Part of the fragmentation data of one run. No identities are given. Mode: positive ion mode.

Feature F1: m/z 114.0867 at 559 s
113.0672, 101
113.1073, 283
114.0637, 105
114.0893, 1000

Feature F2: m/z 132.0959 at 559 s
86.0946, 1000
98.0036, 269
115.9572, 147

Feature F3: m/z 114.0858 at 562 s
111.5125, 1000

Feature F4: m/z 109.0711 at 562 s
109.0759, 1000

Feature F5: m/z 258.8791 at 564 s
90.9726, 1000
92.9806, 395
98.9630, 251
108.9872, 299
109.9143, 62
117.9620, 234
208.9088, 237
218.1342, 172
235.8887, 168
257.0692, 371
257.1129, 316
257.1531, 275

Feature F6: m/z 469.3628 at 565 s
164.8989, 312
173.1593, 853
200.1292, 165
247.9229, 679
271.0921, 422
280.8291, 514
284.8087, 752
302.8362, 514
304.8185, 716
454.3143, 486
456.7224, 174
467.3541, 1000

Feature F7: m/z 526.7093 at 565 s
157.8580, 195
190.8975, 1000
191.9030, 288
208.9240, 253
223.0650, 266
232.9128, 128
233.9187, 180
287.0092, 123
295.9256, 211
296.2032, 150
308.8141, 145
316.7956, 258
358.9358, 163
359.8926, 130
409.2082, 138
457.0304, 185
463.7340, 153
486.9967, 163

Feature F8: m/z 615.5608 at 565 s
80.9455, 752
90.9750, 780
140.0674, 817
166.1010, 835
190.9041, 1000
206.8956, 651
217.1345, 651
384.9700, 468
413.2642, 697
418.8036, 578
466.7586, 413
475.4273, 560
484.7466, 661
595.9985, 514
597.9913, 826
599.5193, 587
613.0007, 569
613.5646, 495

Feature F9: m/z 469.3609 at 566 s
136.0444, 477
154.0758, 677
181.2108, 500
190.0781, 454
202.0590, 754
205.1329, 438
214.1365, 792
270.9769, 677
287.1803, 1000
288.1762, 707
300.1638, 492
301.1339, 746
303.2165, 469
337.2357, 608
351.3298, 569
352.7946, 415
404.7466, 523
411.1016, 638

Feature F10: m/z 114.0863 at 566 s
85.0735, 34
114.0900, 1000

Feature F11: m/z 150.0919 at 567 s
148.9601, 320
149.0826, 1000
149.1452, 209
150.0900, 249

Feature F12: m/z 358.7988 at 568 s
188.0331, 227
190.9004, 1000
191.9034, 316
208.9087, 678
256.0625, 192
257.0992, 132
293.7964, 49
308.6967, 49
356.8789, 132
357.2308, 168

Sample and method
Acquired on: maXis
Method: C18 reverse phase, ESI positive, maXis
Run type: blank
Title: Shiseido skin samples
